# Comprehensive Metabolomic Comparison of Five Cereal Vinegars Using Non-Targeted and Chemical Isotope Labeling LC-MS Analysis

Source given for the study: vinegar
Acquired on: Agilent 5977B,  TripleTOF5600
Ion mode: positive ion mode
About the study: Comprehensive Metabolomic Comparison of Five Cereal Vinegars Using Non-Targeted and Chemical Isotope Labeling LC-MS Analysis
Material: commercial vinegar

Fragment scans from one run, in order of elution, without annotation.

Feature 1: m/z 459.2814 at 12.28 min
72.0825, 18; 86.0971, 53; 142.0837, 28; 176.9962, 5; 187.1088, 100; 203.1219, 16; 215.0988, 62; 245.1837, 36; 245.1981, 12; 328.1881, 14; 459.2816, 25

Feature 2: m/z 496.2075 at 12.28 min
70.0673, 3; 72.0827, 3; 130.0653, 74; 170.0567, 4; 172.0683, 7; 334.1506, 100; 376.1549, 13; 452.1806, 7

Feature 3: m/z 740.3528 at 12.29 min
182.1041, 12; 226.0161, 17; 228.1055, 4; 229.1500, 22; 243.1388, 18; 297.1277, 10; 427.1800, 41; 458.1808, 12; 609.2528, 14; 656.3297, 15; 668.3237, 92; 686.3265, 30; 686.3616, 22; 704.3265, 30; 722.3565, 8; 740.3431, 100

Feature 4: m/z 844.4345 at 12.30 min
330.1346, 6; 778.3846, 7; 841.6888, 2; 844.4470, 100

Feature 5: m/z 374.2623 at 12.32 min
57.0724, 3; 73.0467, 31; 74.0442, 3; 74.0521, 7; 86.0990, 8; 87.0517, 11; 98.9754, 4; 98.9835, 6; 116.0687, 26; 144.0789, 15; 171.0882, 21; 188.0422, 17; 250.9912, 13; 252.9647, 100; 253.9671, 58; 268.0227, 20; 268.9882, 40; 269.9892, 80; 270.0083, 13; 358.0670, 15

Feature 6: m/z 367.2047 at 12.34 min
55.9384, 14; 60.0503, 9; 86.0967, 17; 87.1024, 29; 120.0781, 34; 173.1270, 100; 174.1331, 81; 280.1798, 20

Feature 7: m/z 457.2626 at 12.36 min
84.0481, 6; 86.0992, 100; 197.1427, 9; 215.1406, 37; 229.1398, 14; 439.2447, 40; 439.2756, 53

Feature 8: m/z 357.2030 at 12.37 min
71.0875, 4; 73.0469, 2; 87.0408, 3; 115.0322, 3; 115.0386, 8; 167.0574, 3; 202.9983, 14; 268.9984, 12; 357.2072, 100

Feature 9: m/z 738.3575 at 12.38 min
229.1574, 64; 269.1208, 19; 269.1384, 3; 299.1375, 33; 317.1586, 14; 327.1396, 24; 426.1604, 51; 438.1557, 42; 456.1685, 61; 576.3190, 5; 654.3093, 20; 666.3318, 15; 684.3188, 27; 720.3303, 100

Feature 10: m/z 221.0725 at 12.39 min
55.0564, 6; 57.0728, 7; 77.0389, 9; 79.0560, 4; 81.0732, 6; 87.0239, 6; 137.0952, 3; 139.0560, 35; 140.0496, 37; 145.0719, 8; 165.0524, 20; 166.0648, 22; 167.0585, 45; 168.0658, 8; 169.0773, 9; 192.0732, 17; 193.0717, 26; 221.0725, 100

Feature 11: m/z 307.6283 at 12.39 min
70.0655, 64; 82.9897, 98; 86.0994, 100; 98.9795, 15; 136.0054, 81; 140.0052, 73; 271.0786, 25

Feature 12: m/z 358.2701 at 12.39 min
56.0508, 2; 69.0724, 10; 70.0664, 3; 86.0987, 100; 199.1787, 75; 227.1725, 23; 245.1780, 9; 257.1848, 5; 265.0668, 2; 341.1009, 4

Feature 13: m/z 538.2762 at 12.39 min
120.0772, 6; 198.0879, 11; 212.1008, 5; 213.1263, 9; 228.1028, 17; 229.1581, 10; 241.1539, 5; 244.0918, 5; 246.1075, 8; 264.1210, 28; 283.0455, 5; 292.1251, 6; 295.1422, 16; 341.1455, 6; 343.1647, 18; 376.2295, 12; 454.2324, 92; 484.2446, 36; 502.2486, 100; 520.2429, 5; 520.2716, 17; 538.2817, 38

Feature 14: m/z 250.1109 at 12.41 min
56.0497, 4; 56.0548, 26; 61.0144, 100; 84.9627, 5; 104.0539, 32; 130.0778, 26; 134.9104, 13; 167.9194, 22; 176.0793, 8; 202.1028, 65; 232.1385, 26

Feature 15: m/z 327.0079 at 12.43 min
70.0655, 11; 77.0426, 10; 80.9726, 3; 98.9853, 100; 152.0430, 9; 152.0645, 44; 153.0624, 27; 168.0543, 10; 174.9967, 20; 215.0193, 17; 215.0319, 11; 233.0275, 12; 233.0436, 8

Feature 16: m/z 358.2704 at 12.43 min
69.0704, 6; 70.0688, 8; 74.0631, 3; 86.0976, 100; 132.1015, 2; 160.1283, 3; 171.1183, 3; 171.1812, 5; 199.1796, 76; 227.1748, 28; 245.1896, 16; 257.1941, 6; 341.0864, 8

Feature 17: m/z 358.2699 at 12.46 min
70.0681, 14; 86.0970, 100; 115.0379, 12; 152.0590, 15; 199.1757, 54; 227.1695, 7; 228.0851, 24; 228.1011, 3; 245.1795, 5; 245.1935, 12; 270.0086, 4; 341.1014, 42

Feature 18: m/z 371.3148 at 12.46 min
73.0476, 29; 83.0502, 2; 101.0557, 3; 111.0411, 3; 129.0520, 8; 133.0116, 3; 147.0624, 4; 178.9654, 7; 190.9974, 4; 205.0158, 5; 207.0326, 4; 222.9361, 11; 248.9859, 18; 250.9669, 42; 265.0199, 16; 266.9993, 100; 268.9732, 7; 281.0523, 13; 285.0147, 3; 355.0724, 30

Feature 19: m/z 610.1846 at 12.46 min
73.0530, 9; 147.0689, 10; 221.0855, 24; 266.9977, 24; 281.0474, 16; 326.9637, 17; 341.0154, 7; 355.0675, 100; 400.9819, 27; 401.0070, 5; 610.1838, 46

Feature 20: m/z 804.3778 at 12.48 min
136.0756, 4; 183.1193, 5; 201.1291, 5; 233.1265, 29; 261.1252, 10; 297.1153, 11; 320.1628, 4; 324.1843, 7; 393.2021, 5; 393.2185, 5; 393.2319, 7; 394.1638, 100; 411.2058, 11; 462.2672, 4; 481.1962, 9; 490.2853, 4; 508.2447, 5; 643.3461, 14; 671.3386, 16; 671.3632, 8; 786.3572, 5; 804.3745, 56

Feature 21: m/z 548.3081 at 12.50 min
70.0678, 15; 120.0784, 21; 153.1034, 5; 181.0930, 3; 191.1161, 20; 199.1096, 4; 219.1104, 10; 229.1553, 100; 307.1675, 6; 312.1931, 7; 320.1551, 3; 330.1405, 4; 330.1810, 2; 330.2043, 22; 399.2035, 4; 530.2562, 4; 530.2845, 33; 530.3121, 16; 548.3037, 11

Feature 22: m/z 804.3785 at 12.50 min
70.0679, 4; 136.0799, 5; 183.1184, 3; 233.1271, 28; 261.1235, 12; 297.0987, 4; 297.1063, 4; 320.1614, 4; 348.1591, 5; 376.1482, 4; 394.1616, 100; 411.2077, 8; 411.2386, 10; 481.1863, 21; 490.2761, 3; 643.3427, 12; 653.3458, 3; 671.3187, 7; 671.3440, 6; 671.3625, 2; 786.3517, 5; 804.3881, 58

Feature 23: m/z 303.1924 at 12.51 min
55.0575, 9; 72.0826, 45; 86.0973, 17; 132.1038, 14; 144.1013, 100; 172.0986, 6

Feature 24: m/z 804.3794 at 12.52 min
70.0704, 7; 136.0774, 22; 185.0877, 5; 201.1284, 5; 233.1188, 5; 233.1285, 8; 261.1289, 9; 376.1508, 3; 393.2156, 14; 394.1635, 100; 481.1921, 12; 490.2680, 12; 671.3455, 9

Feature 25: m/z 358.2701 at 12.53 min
69.0714, 10; 70.0656, 3; 86.0977, 100; 144.1036, 3; 162.0788, 3; 199.1808, 75; 227.1755, 20; 245.1808, 6; 245.1925, 8

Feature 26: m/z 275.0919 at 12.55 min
71.0148, 5; 97.0286, 100; 125.0221, 95; 135.0406, 4; 137.0232, 19; 151.0387, 4; 202.0478, 48; 214.9220, 5; 275.0898, 27

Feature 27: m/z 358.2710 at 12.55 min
69.0734, 9; 86.0977, 100; 116.0389, 3; 132.1025, 3; 144.1046, 5; 187.1427, 2; 199.1798, 87; 227.1767, 25; 245.1853, 19; 257.1900, 4; 341.0949, 5; 341.1051, 4

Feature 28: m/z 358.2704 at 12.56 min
69.0738, 10; 70.0676, 3; 86.0979, 100; 144.1004, 5; 154.0854, 6; 199.1041, 5; 199.1779, 78; 213.1321, 2; 214.1620, 2; 227.1761, 24; 245.1891, 22; 257.1917, 2

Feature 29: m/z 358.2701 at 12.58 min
69.0723, 19; 70.0621, 2; 70.0689, 16; 86.0968, 100; 144.1034, 9; 154.0875, 5; 187.1371, 4; 187.1461, 16; 199.1817, 94; 227.1774, 39; 245.1869, 27; 322.1772, 9; 341.0882, 5; 341.1078, 7

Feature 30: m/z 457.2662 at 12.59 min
70.0679, 12; 86.0948, 3; 156.0963, 2; 201.1216, 16; 201.1365, 3; 229.1532, 100

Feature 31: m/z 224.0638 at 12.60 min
73.0507, 3; 83.9310, 5; 119.9928, 2; 120.0008, 5; 133.0185, 13; 134.0166, 9; 137.9682, 2; 141.9434, 5; 163.9708, 8; 164.9790, 8; 165.9827, 5; 176.9813, 11; 189.9836, 6; 191.0039, 13; 192.0004, 73; 207.0335, 23; 208.0312, 100; 210.0069, 10

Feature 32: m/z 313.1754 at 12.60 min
56.0591, 5; 84.0448, 6; 126.0913, 28; 154.0812, 100; 156.8847, 4; 156.8953, 17; 174.8997, 13; 230.8867, 5; 267.1679, 8

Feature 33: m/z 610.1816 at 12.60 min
73.0482, 12; 147.0651, 8; 221.0822, 22; 248.9828, 7; 250.9564, 5; 265.0182, 9; 267.0003, 42; 281.0513, 36; 326.9781, 10; 355.0692, 100; 371.0883, 2; 384.9416, 6; 400.9870, 32; 415.0421, 9

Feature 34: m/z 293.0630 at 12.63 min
70.0679, 20; 91.0552, 98; 149.0195, 29; 201.0486, 64; 214.0357, 9; 242.0154, 38; 275.0551, 100

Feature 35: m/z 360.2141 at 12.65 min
72.0899, 19; 83.0651, 62; 86.1002, 42; 97.0433, 100; 132.0935, 78; 143.1245, 54

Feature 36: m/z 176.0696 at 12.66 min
60.9888, 14; 72.9844, 6; 77.0400, 36; 89.0387, 17; 103.0533, 23; 117.0547, 3; 128.0523, 3; 130.0627, 100

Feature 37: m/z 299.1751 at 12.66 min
107.0438, 3; 127.0108, 7; 149.1088, 29; 151.1234, 79; 163.1221, 38; 164.1347, 16; 192.9957, 13; 207.0267, 5; 207.0389, 5; 250.9869, 100; 267.0163, 31; 281.0700, 32; 283.0429, 42; 283.0592, 16

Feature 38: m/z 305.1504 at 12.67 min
70.0665, 100; 112.0767, 61; 112.1196, 6; 120.0781, 40; 140.9919, 12; 144.8725, 25

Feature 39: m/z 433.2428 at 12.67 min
70.0653, 26; 86.0978, 3; 120.0805, 2; 127.0877, 30; 155.0742, 4; 155.0811, 13; 204.1409, 4; 208.1359, 10; 240.1322, 3; 261.1020, 8; 263.1317, 13; 263.1430, 58; 296.1569, 37; 320.1575, 4; 320.1716, 21; 433.2375, 100

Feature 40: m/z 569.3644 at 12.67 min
183.1506, 6; 211.1325, 8; 268.1648, 12; 324.2338, 8; 353.2456, 14; 381.2223, 4; 381.2455, 5; 381.2636, 4; 456.3109, 6; 569.3699, 100

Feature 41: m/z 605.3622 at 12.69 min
391.2579, 6; 391.2776, 12; 437.2870, 9; 534.3237, 67; 534.3619, 2; 605.3543, 100

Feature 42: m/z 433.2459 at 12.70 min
70.0674, 48; 73.0468, 9; 75.0445, 3; 86.0946, 24; 120.0833, 4; 127.0863, 33; 155.0789, 14; 263.1391, 69; 263.1571, 48; 275.1074, 12; 320.1681, 79; 320.1806, 13; 387.2165, 29; 433.2476, 100

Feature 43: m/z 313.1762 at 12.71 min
84.0484, 8; 84.9596, 12; 86.0951, 21; 91.0600, 2; 126.0943, 42; 149.0266, 8; 154.0868, 100; 156.8885, 8; 295.0206, 11

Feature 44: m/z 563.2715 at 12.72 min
70.0667, 15; 132.0802, 14; 178.0860, 56; 229.1304, 3; 229.1569, 100; 262.1036, 3; 307.1309, 23; 335.1180, 19; 335.1390, 3; 563.2700, 27

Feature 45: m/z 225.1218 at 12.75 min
80.0509, 2; 105.0380, 2; 119.0193, 5; 120.9963, 7; 133.0074, 5; 134.9250, 10; 162.9513, 3; 166.0637, 12; 166.9679, 3; 166.9789, 3; 177.9678, 4; 182.0742, 12; 192.9962, 95; 193.0093, 16; 209.0273, 100

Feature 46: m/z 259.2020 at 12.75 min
55.0579, 10; 57.0602, 5; 69.0713, 21; 72.0819, 74; 72.9373, 4; 86.0962, 100; 110.9564, 4; 146.1163, 51; 259.2042, 5

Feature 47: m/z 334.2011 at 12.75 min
129.0689, 32; 165.0469, 73; 165.0605, 18; 173.0975, 19; 197.9289, 100; 215.1073, 83; 255.8738, 23; 298.1850, 25; 299.1630, 74

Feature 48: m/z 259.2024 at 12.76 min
55.0582, 12; 56.0535, 3; 57.0602, 3; 58.0729, 2; 69.0714, 21; 72.0827, 51; 86.0979, 100; 146.1173, 53; 185.1566, 4

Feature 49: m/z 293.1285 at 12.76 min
65.0460, 2; 91.0555, 13; 124.9883, 4; 154.0648, 39; 159.0013, 5; 181.0781, 100; 182.0825, 82; 206.0862, 4; 219.0976, 4; 231.0866, 21; 232.1039, 6; 247.1140, 13; 247.1299, 6; 257.1033, 2; 274.9714, 9; 275.1163, 68

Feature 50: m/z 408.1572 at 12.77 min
70.0677, 3; 125.0249, 9; 125.0719, 2; 130.0664, 47; 132.0836, 2; 136.0759, 16; 136.0821, 5; 154.0620, 24; 156.0802, 15; 157.0733, 5; 170.0583, 15; 182.0601, 17; 184.0765, 31; 185.0723, 11; 197.1212, 26; 208.0703, 14; 236.0683, 9; 254.0793, 100; 282.1158, 10; 282.1274, 36; 284.1403, 25; 408.1579, 92

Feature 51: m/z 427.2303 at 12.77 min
86.0980, 17; 192.0544, 16; 201.1217, 29; 217.0635, 17; 234.0733, 27; 237.0498, 27; 248.0417, 37; 265.0420, 19; 291.0621, 20; 306.0491, 16; 308.0636, 34; 321.0448, 24; 334.0458, 60; 335.0523, 41; 349.0719, 44; 352.0644, 45; 367.0715, 26; 377.0422, 23; 377.0635, 17; 380.0708, 58; 395.0655, 100; 395.0825, 38

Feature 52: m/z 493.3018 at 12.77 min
72.0843, 12; 110.0664, 9; 119.0485, 6; 132.1042, 15; 136.0755, 100; 190.1147, 8; 231.1677, 53; 235.1404, 58; 235.1628, 7; 263.1338, 66; 263.1624, 7; 285.0823, 2; 334.1897, 16; 362.1907, 8; 362.2085, 3; 362.2283, 6; 493.2964, 45

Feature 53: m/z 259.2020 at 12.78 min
55.0572, 12; 56.0511, 3; 57.0609, 3; 69.0717, 22; 72.0826, 56; 86.0970, 100; 146.1172, 58; 185.1610, 6

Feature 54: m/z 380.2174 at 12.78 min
74.0575, 19; 77.0402, 25; 86.0956, 23; 103.0572, 11; 120.0817, 98; 132.0992, 16; 176.1059, 100; 186.0864, 22; 187.1441, 25; 221.1148, 29; 221.1225, 8; 221.1295, 5; 233.1492, 11; 249.1275, 68; 275.1917, 12; 335.2154, 13; 362.1964, 34

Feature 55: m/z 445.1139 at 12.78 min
73.0517, 7; 205.0595, 4; 207.0204, 4; 209.0529, 16; 220.0472, 28; 233.0609, 16; 236.0490, 33; 263.0803, 13; 292.0310, 9; 292.0732, 14; 293.0485, 37; 306.0432, 9; 308.0530, 19; 324.9939, 5; 334.0369, 15; 334.0505, 49; 341.0197, 42; 349.0670, 5; 395.0771, 59; 427.1007, 100

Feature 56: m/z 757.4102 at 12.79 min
272.1683, 100; 553.1607, 71

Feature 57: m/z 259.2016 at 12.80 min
55.0573, 14; 56.0498, 3; 57.0588, 6; 58.0678, 4; 69.0711, 29; 72.0818, 58; 84.9587, 3; 86.0962, 100; 132.9742, 7; 146.1171, 50; 171.8505, 5; 174.0023, 4; 185.1624, 7; 259.1991, 3

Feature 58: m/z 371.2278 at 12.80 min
70.0688, 3; 73.0479, 30; 101.0584, 2; 111.0458, 4; 129.0531, 6; 133.0115, 4; 144.1018, 5; 147.0668, 6; 149.0444, 4; 178.9605, 5; 178.9977, 3; 191.0018, 4; 200.1381, 5; 207.0352, 6; 222.9363, 7; 248.9923, 17; 250.9664, 42; 265.0208, 7; 266.9984, 100; 268.9794, 5; 281.0539, 13; 355.0680, 33

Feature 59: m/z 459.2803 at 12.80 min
72.0824, 14; 82.0668, 7; 86.0982, 68; 127.0823, 8; 169.0866, 5; 169.0976, 5; 187.1082, 93; 199.1762, 10; 215.1006, 100; 328.2028, 7

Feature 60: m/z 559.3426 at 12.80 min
72.0857, 8; 98.0592, 5; 187.1375, 82; 187.1510, 24; 214.1212, 33; 228.1300, 15; 229.1597, 45; 281.1790, 100; 329.1610, 18; 329.1853, 9; 400.2495, 40; 428.2507, 87; 428.2680, 62; 559.3379, 94

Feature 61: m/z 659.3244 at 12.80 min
60.0436, 10; 130.0458, 30; 197.1290, 28; 199.0806, 46; 217.0806, 48; 217.0905, 29; 286.1042, 28; 304.1185, 23; 312.1560, 35; 341.1702, 49; 423.1802, 81; 510.2185, 59; 528.2263, 76; 528.2360, 30; 641.2896, 100

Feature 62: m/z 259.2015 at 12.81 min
55.0585, 11; 56.0527, 3; 57.0633, 3; 69.0719, 20; 72.0823, 35; 86.0972, 100; 132.9793, 9; 146.1165, 49; 185.1610, 5; 189.1022, 4; 217.9818, 5; 218.0037, 4; 259.2047, 3

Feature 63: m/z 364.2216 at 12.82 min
60.0453, 3; 86.0976, 34; 120.0834, 4; 134.0817, 63; 158.1170, 62; 219.1429, 16; 364.2164, 100
